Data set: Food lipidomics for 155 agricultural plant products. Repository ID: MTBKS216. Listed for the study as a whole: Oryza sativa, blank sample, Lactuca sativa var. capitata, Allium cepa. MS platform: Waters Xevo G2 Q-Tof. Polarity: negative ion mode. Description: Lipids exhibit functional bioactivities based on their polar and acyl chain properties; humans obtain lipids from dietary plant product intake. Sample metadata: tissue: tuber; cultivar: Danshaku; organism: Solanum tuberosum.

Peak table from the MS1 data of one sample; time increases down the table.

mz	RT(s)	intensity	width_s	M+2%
303.931	4	2.2e2	2	-
141.869	4	3.6e2	4	-
278.736	4	1.4e2	3	-
134.988	4	1.4e2	2	-
214.881	4	3.0e2	2	-
132.867	5	3.8e2	5	-
214.875	5	2.1e2	3	-
322.713	5	3.0e2	4	-
255.824	5	2.3e2	2	-
263.891	5	1.7e2	4	-
160.840	6	3.9e2	4	-
182.917	6	2.1e2	2	-
216.876	6	1.7e2	3	-
109.044	6	2.3e2	4	-
100.934	6	1.1e2	3	-
125.873	6	1.8e2	2	-
320.717	7	2.5e2	3	-
214.880	7	2.4e2	1	-
162.838	7	4.7e2	1	-
257.817	8	2.8e2	3	-
143.865	8	2.7e2	3	-
223.840	8	2.1e2	2	-
134.989	8	1.4e2	2	-
297.873	8	1.9e2	1	-
255.821	8	1.9e2	3	-
341.043	8	1.8e2	2	-
132.860	8	1.8e2	3	-
303.940	8	2.8e2	2	-
187.860	9	4.9e2	3	-
210.949	9	3.9e2	4	-
189.854	9	3.5e2	1	-
107.025	9	2.8e2	2	-
141.868	9	3.0e2	2	-
144.880	9	3.8e2	2	-
168.884	9	2.4e2	1	-
206.968	10	4.0e2	3	-
178.979	10	2.0e2	3	-
127.867	10	2.0e2	4	-
132.868	10	3.1e2	2	-
178.975	10	2.2e2	1	-
257.821	10	2.1e2	2	-
276.742	10	1.2e2	2	-
324.711	10	2.2e2	2	-
299.005	10	1.2e2	2	-
146.962	10	1.2e2	2	-
109.039	11	2.4e2	3	-
201.801	11	2.1e2	2	-
125.871	11	2.1e2	3	-
134.035	11	2.3e2	1	-
322.712	11	2.2e2	2	-
199.803	11	2.0e2	3	-
121.042	11	2.0e2	1	-
162.839	12	2.5e2	4	-
170.885	12	1.2e2	2	-
210.947	12	3.6e2	2	-
288.755	12	1.2e2	2	-
182.953	12	1.4e2	2	-
180.919	12	4.6e2	2	-
261.888	12	3.6e2	1	-
255.823	13	1.8e2	2	-
160.842	13	4.9e2	1	-
130.042	13	3.0e2	2	-
134.862	13	2.3e2	3	-
106.040	13	1.8e2	2	-
157.053	13	1.8e2	2	-
886.469	14	3.2e2	1	-
182.922	14	1.0e2	2	-
134.038	14	2.3e2	2	-
118.004	14	1.2e2	2	-
123.055	15	1.8e2	2	-
144.022	15	1.7e2	4	-
181.069	15	3.4e2	3	-
129.975	15	4.4e2	2	-
134.050	15	3.3e2	1	-
184.056	15	2.5e2	2	-
189.003	15	1.1e2	2	-
101.024	15	4.5e2	3	-
114.020	15	1.9e2	2	-
409.101	15	1.5e2	1	-
161.043	16	4.4e2	3	-
109.038	16	4.0e2	2	-
130.086	16	4.5e2	2	-
205.052	16	3.3e2	3	-
158.977	16	2.6e2	3	-
232.062	16	2.4e2	3	-
128.959	16	1.3e2	2	-
129.020	16	4.6e2	3	-
347.019	16	4.2e2	3	-
116.071	16	3.9e2	2	-
146.035	16	1.5e2	5	-
111.010	16	4.7e2	3	-
175.020	16	3.5e2	3	-
115.002	16	2.6e2	2	-
121.040	16	2.0e2	2	-
189.014	16	1.7e2	2	-
147.029	16	1.6e2	2	-
122.035	16	1.5e2	2	-
149.038	16	1.3e2	1	-
162.015	17	3.8e2	1	-
128.037	17	3.4e2	2	-
